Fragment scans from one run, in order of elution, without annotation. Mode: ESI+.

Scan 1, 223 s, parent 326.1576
[326.1556,100]
[83.0865,59]
[105.0705,47]
[202.0842,44]
[115.0844,35]
[291.1917,30]
[147.0661,30]
[163.0967,30]
[193.1008,25]
[220.1116,25]
[178.0503,23]
[317.1520,23]
[237.0983,23]
[296.0777,23]
[197.0833,22]
[218.0518,22]
[249.1166,22]
[273.1806,22]
[314.1290,22]
[107.0874,20]
[200.0416,20]
[202.1663,20]
[245.1525,20]
[253.1882,20]
[278.1519,20]
[108.0794,20]
[151.0769,20]
[279.1771,20]
[303.0444,20]
[120.0809,19]
[159.1186,19]
[220.1369,19]
[263.8233,19]
[141.0700,18]

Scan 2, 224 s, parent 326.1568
[326.1571,100]
[130.0660,22]
[236.0545,21]
[224.0578,20]
[134.1012,19]
[293.1302,19]
[311.1050,19]
[180.0990,19]
[248.2209,18]
[235.0892,18]
[81.0705,17]
[237.0627,17]
[126.0919,16]
[309.1933,16]
[280.0871,16]
[146.0715,15]
[235.1338,15]
[317.1618,15]
[131.0520,15]
[236.1208,15]
[260.1582,15]
[133.0976,14]
[238.1491,14]
[297.0676,14]
[321.0638,14]
[183.1382,13]
[195.0912,13]
[147.1140,13]
[291.1932,13]
[310.2080,13]
[316.1517,13]
[83.0859,12]
[202.0847,12]
[243.1115,12]
[252.0589,12]
[265.1564,12]

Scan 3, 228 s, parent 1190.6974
[595.3494,100]
[596.3523,33]
[470.2656,20]
[345.1817,11]
[597.3561,7]
[471.2679,4]

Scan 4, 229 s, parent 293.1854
[168.1023,100]
[274.2204,42]
[108.0800,30]
[150.0941,14]
[275.1859,14]
[147.0823,13]
[122.0941,11]
[134.9865,10]
[205.1712,10]
[105.0710,9]
[220.1654,9]
[83.0878,9]
[190.1646,9]
[254.1253,9]
[291.0963,9]
[221.0784,9]
[166.1008,8]
[169.0903,8]
[262.1429,8]
[276.1672,8]
[79.0525,8]
[189.1522,8]
[177.0878,8]
[180.1033,8]
[119.0841,8]
[124.0739,8]
[258.1946,8]
[163.1312,7]
[151.0885,7]
[175.0792,7]
[275.0644,7]
[205.1378,7]
[231.1517,7]
[268.9302,7]
[166.0848,6]
[180.0810,6]

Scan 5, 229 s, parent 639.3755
[593.3338,100]
[468.2498,91]
[639.3727,82]
[344.1763,45]
[343.1683,30]
[469.2524,28]
[180.1024,28]
[594.3363,25]
[347.1606,19]
[637.3249,17]
[303.1693,15]
[595.3404,14]
[301.1554,14]
[345.1819,12]
[305.1861,12]
[245.1288,12]
[470.2556,9]
[285.1617,8]
[329.1498,8]
[225.1415,8]
[637.2754,7]
[198.1135,7]
[255.1063,7]
[633.2942,6]
[625.3263,5]
[389.1436,5]
[211.1266,5]
[500.2455,5]
[302.1616,5]
[466.2448,5]
[298.1706,5]
[411.1088,4]
[89.0614,4]
[636.3021,4]
[635.8913,4]
[482.2133,4]

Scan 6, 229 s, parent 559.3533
[215.1287,100]
[541.3212,20]
[216.1328,15]
[259.1547,14]
[523.3109,12]
[559.3531,11]
[133.0850,7]
[303.1778,7]
[197.1184,6]
[89.0604,5]
[125.0959,5]
[347.2091,4]
[524.3149,4]
[304.1832,3]

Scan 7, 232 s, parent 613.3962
[307.2021,100]
[182.1181,63]
[308.2050,19]
[247.1817,14]
[122.0962,7]
[183.1210,7]
[180.1025,5]
[164.1070,4]
[309.2089,3]

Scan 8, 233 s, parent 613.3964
[307.2020,100]
[182.1181,68]
[308.2049,17]
[247.1813,14]
[122.0973,10]
[183.1216,8]
[180.1022,5]
[164.1074,4]
[289.1914,3]

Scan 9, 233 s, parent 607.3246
[607.3302,100]
[180.1025,43]
[303.1710,30]
[181.1071,4]
[182.1186,4]
[304.1747,4]
[604.3813,3]
[317.1513,2]
[305.1871,2]
[124.0766,2]
[216.1301,2]
[215.1252,2]
[307.1999,2]
[164.0702,2]
[182.0811,2]
[569.3366,2]
[482.2251,1]
[347.1580,1]
[605.3759,1]

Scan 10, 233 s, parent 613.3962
[307.2017,100]
[182.1180,51]
[308.2047,17]
[247.1812,11]
[122.0967,9]
[183.1201,6]
[180.1022,5]
[164.1079,3]
[289.1898,3]

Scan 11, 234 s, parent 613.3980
[307.2019,100]
[182.1180,58]
[308.2050,20]
[247.1807,12]
[180.1023,11]
[122.0964,6]
[183.1225,5]
[164.1065,5]
[309.2071,4]

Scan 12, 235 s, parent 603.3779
[215.1283,100]
[603.3789,20]
[303.1759,20]
[567.3394,17]
[585.3489,14]
[180.1024,13]
[89.0604,12]
[216.1313,12]
[259.1541,12]
[133.0861,8]
[177.1129,6]
[586.3466,6]
[125.0964,4]
[347.2074,4]
[197.1171,3]
[329.1880,3]
[464.2148,3]

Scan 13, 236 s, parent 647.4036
[215.1283,100]
[647.4020,28]
[629.3737,15]
[216.1319,14]
[259.1548,14]
[303.1779,9]
[133.0876,9]
[611.3667,9]
[89.0602,8]
[347.2070,6]
[197.1182,5]
[341.1834,5]
[630.3708,5]
[125.0968,4]
[177.1102,4]
[189.1128,3]

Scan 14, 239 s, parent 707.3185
[707.3201,100]
[180.1016,73]
[185.1202,47]
[305.1895,42]
[704.4135,38]
[705.4010,37]
[448.1721,34]
[215.1288,32]
[653.2932,32]
[408.1461,31]
[528.2056,28]
[705.4648,27]
[669.3760,26]
[304.1714,24]
[260.1580,22]
[306.1840,21]
[181.1079,20]
[531.2923,20]
[277.1757,20]
[259.1571,19]
[564.2194,19]
[654.2861,19]
[671.3033,19]
[345.1778,18]
[303.1646,17]
[529.2171,17]
[399.2618,16]
[219.0937,16]
[361.1713,15]
[277.0995,15]
[447.1749,15]
[603.3809,15]
[389.2376,14]
[335.0509,14]
[405.2101,14]
[448.3406,14]

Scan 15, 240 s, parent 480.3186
[382.3478,100]
[380.3319,41]
[478.2990,28]
[383.3499,22]
[480.3121,19]
[381.3350,15]
[398.3425,15]
[384.3535,4]
[166.0883,3]

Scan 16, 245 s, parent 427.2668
[427.2664,100]
[425.1800,13]
[301.1933,10]
[215.1283,5]
[121.0773,4]
[425.2489,3]
[412.3221,2]
[89.0642,2]
[180.1028,2]
[117.0882,2]
[163.1113,2]
[272.1582,2]
[168.1017,2]
[161.1353,2]
[120.0815,2]
[425.3101,2]
[273.2195,2]
[365.1600,2]
[424.6872,2]
[293.1868,2]
[305.1426,2]
[258.1125,2]
[425.2857,2]
[283.2107,1]
[136.0744,1]
[302.1988,1]
[344.6666,1]
[170.1042,1]
[118.0925,1]
[181.1120,1]
[241.1713,1]
[321.2273,1]
[255.2083,1]
[257.1605,1]
[349.2492,1]
[91.0563,1]

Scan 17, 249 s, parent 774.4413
[774.4421,100]
[357.1815,78]
[649.3590,45]
[180.1018,24]
[358.1836,17]
[345.1817,13]
[482.2648,13]
[197.1080,13]
[650.3582,11]
[181.1075,7]
[772.4162,6]
[285.1698,5]
[522.2617,5]
[344.1750,5]
[468.1823,5]
[508.2577,4]
[387.2014,4]
[595.3533,4]
[305.1846,4]
[359.1924,4]
[651.3561,4]
[198.1174,4]
[297.1656,4]
[343.1726,4]
[255.1261,3]
[253.1687,3]
[485.2227,3]
[126.0941,3]
[358.1321,3]
[168.0993,3]
[182.0795,3]
[443.2300,3]
[480.2379,3]
[758.4146,3]
[81.0719,3]
[191.0809,3]

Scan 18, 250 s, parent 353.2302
[353.2299,100]
[180.1019,9]
[119.0847,6]
[105.0684,5]
[135.1160,4]
[185.1360,4]
[351.2131,4]
[143.1081,4]
[335.2746,4]
[213.1600,3]
[336.2475,3]
[168.0999,3]
[294.2401,3]
[201.1641,3]
[258.1489,3]
[161.1309,3]
[191.1094,3]
[193.1038,3]
[331.1151,2]
[337.7056,2]
[89.0398,2]
[298.2367,2]
[233.0846,2]
[191.0383,2]
[340.1519,2]
[189.0941,2]
[245.1591,2]
[291.0995,2]
[351.1439,2]
[295.2533,2]
[141.0510,2]
[180.7799,2]
[315.1432,2]
[107.0835,2]
[285.0182,2]
[351.2845,2]

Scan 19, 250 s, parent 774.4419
[774.4440,100]
[357.1805,86]
[649.3564,61]
[180.1026,26]
[197.1079,16]
[650.3647,16]
[345.1772,15]
[358.1880,14]
[772.4369,10]
[81.0346,8]
[443.2339,8]
[445.2171,7]
[468.1639,7]
[482.2523,7]
[651.3621,6]
[441.1747,6]
[442.2770,6]
[445.2521,5]
[772.3610,5]
[359.1939,5]
[257.1314,5]
[596.3559,4]
[772.3220,4]
[522.2705,4]
[770.4323,4]
[167.1047,4]
[483.2696,4]
[347.1483,4]
[657.1633,4]
[369.1898,4]
[595.3591,4]
[206.0772,4]
[358.1259,4]
[190.0913,4]
[346.1836,4]
[357.1358,4]

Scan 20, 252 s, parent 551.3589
[300.1826,100]
[549.3439,95]
[299.1762,64]
[301.1882,31]
[551.3557,23]
[426.2733,16]
[425.2667,16]
[424.2592,9]
[227.1541,6]
[271.1436,6]
[285.1614,5]
[427.2776,5]
[241.1701,5]
[225.1403,4]
[302.1919,3]

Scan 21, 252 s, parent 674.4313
[199.1322,100]
[674.4294,62]
[257.1321,14]
[639.3922,14]
[200.1367,13]
[180.1062,9]
[672.3911,8]
[552.2654,7]
[89.0597,6]
[628.3382,6]
[363.2101,6]
[595.3358,5]
[81.0714,5]
[484.2382,4]
[629.3403,4]
[373.1112,4]
[508.2148,4]
[229.1460,4]
[247.0819,4]
[177.1137,4]
[671.4321,4]
[335.2094,4]
[343.1662,4]
[404.1215,4]
[609.3198,4]
[671.3758,4]
[305.1780,4]
[304.1426,3]
[632.3071,3]
[331.1839,3]
[573.6995,3]
[239.1195,3]
[419.2605,3]
[466.2274,3]
[532.3129,3]
[238.1689,3]

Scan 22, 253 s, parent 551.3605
[549.3444,100]
[300.1831,97]
[299.1757,70]
[301.1880,29]
[551.3582,19]
[425.2672,17]
[426.2738,15]
[424.2610,11]
[241.1708,6]
[225.1403,6]
[227.1540,5]
[302.1924,5]
[271.1438,4]
[285.1611,4]
[427.2795,4]

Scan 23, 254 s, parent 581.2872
[289.1079,100]
[271.0967,72]
[151.0404,56]
[293.1851,42]
[168.1038,32]
[133.0644,21]
[290.1091,20]
[581.2834,17]
[272.1014,15]
[180.1023,13]
[305.1831,11]
[294.1845,7]
[579.3489,7]
[303.1248,6]
[454.1838,4]
[152.0428,4]
[150.0892,3]
[303.1782,3]

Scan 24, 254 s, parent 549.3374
[300.1829,100]
[549.3444,91]
[299.1756,70]
[301.1885,26]
[425.2671,18]
[426.2755,13]
[424.2602,11]
[225.1393,8]
[241.1699,7]
[271.1445,6]
[227.1540,5]
[285.1589,5]
[211.1242,3]

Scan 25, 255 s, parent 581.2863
[289.1071,100]
[271.0970,43]
[293.1865,39]
[151.0385,36]
[180.1013,13]
[581.2880,13]
[290.1090,13]
[133.0653,13]
[305.1855,12]
[168.1035,10]
[294.1878,7]
[272.1008,7]
[139.0382,5]
[303.1213,3]
[291.1169,3]

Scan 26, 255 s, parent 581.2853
[289.1077,100]
[271.0964,42]
[293.1855,41]
[151.0396,33]
[290.1109,23]
[180.1021,14]
[133.0653,14]
[168.1036,13]
[581.2878,13]
[305.1854,9]
[272.1000,8]
[294.1906,6]
[139.0377,5]
[152.0431,4]
[306.1923,3]
[454.1892,3]

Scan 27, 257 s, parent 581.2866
[289.1067,100]
[271.0969,59]
[151.0401,41]
[293.1871,40]
[133.0644,22]
[290.1104,21]
[168.1037,19]
[180.1032,14]
[581.2857,12]
[272.1009,12]
[305.1862,10]
[139.0398,9]
[294.1879,8]
[152.0432,8]
[579.3590,6]
[275.1819,5]
[303.1190,5]
[579.3074,5]
[306.1886,4]
[291.1089,3]

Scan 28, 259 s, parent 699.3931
[407.2216,100]
[282.1357,28]
[408.2170,26]
[192.1013,23]
[264.1227,21]
[345.1841,16]
[347.1960,15]
[168.1018,12]
[180.1027,11]
[174.0970,8]
[335.1936,8]
[275.1795,8]
[595.3440,7]
[280.1113,7]
[323.1792,7]
[389.1008,6]
[317.1822,6]
[293.1890,6]
[379.2270,6]
[409.2225,6]
[697.3899,5]
[696.4065,5]
[404.1554,5]
[696.3103,5]
[453.1925,5]
[468.2471,5]
[596.3635,5]
[620.3950,5]
[243.1412,5]
[303.1300,5]
[513.2711,5]
[193.0969,4]
[253.1266,4]
[684.2401,4]
[166.0887,4]
[360.2538,4]

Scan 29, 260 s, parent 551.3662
[551.3589,100]
[426.2765,57]
[301.1916,52]
[300.1824,45]
[549.3440,39]
[427.2789,18]
[299.1756,15]
[302.1942,13]
[425.2664,7]
[424.2581,6]
[241.1725,4]
[272.1499,4]
[166.0859,4]
[225.1422,3]
[180.1023,3]
[271.1417,3]
[227.1550,3]
[89.0580,3]
[126.0937,3]
[548.3379,2]
[228.1621,2]
[211.1289,2]
[242.1790,2]
[212.1300,2]
[285.1624,2]
[168.1003,2]
[279.2283,2]
[303.1733,2]

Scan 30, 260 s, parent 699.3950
[407.2180,100]
[282.1333,23]
[408.2205,20]
[389.2134,13]
[379.2227,11]
[264.1237,10]
[174.0915,9]
[192.1025,8]
[406.2362,8]
[180.0994,7]
[697.3986,6]
[595.3510,6]
[697.3571,6]
[696.2876,6]
[349.2033,5]
[409.2183,5]
[696.3835,5]
[293.1881,5]
[210.1152,5]
[407.1176,5]
[265.1280,5]
[175.0941,5]
[431.2224,4]
[665.3420,4]
[699.3971,4]
[347.1336,4]
[449.1415,4]
[232.0675,4]
[254.1305,4]
[619.4123,4]
[168.1026,4]
[235.1595,4]
[316.8628,4]
[347.1902,3]
[519.2681,3]
[682.3821,3]

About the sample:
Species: Homo sapiens
Instrument: maXis
Study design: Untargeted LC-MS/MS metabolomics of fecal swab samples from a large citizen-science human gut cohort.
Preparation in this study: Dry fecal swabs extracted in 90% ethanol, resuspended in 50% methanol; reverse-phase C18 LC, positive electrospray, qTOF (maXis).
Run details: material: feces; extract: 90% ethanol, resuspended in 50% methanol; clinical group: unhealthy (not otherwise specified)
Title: AmericanGut3K dataset
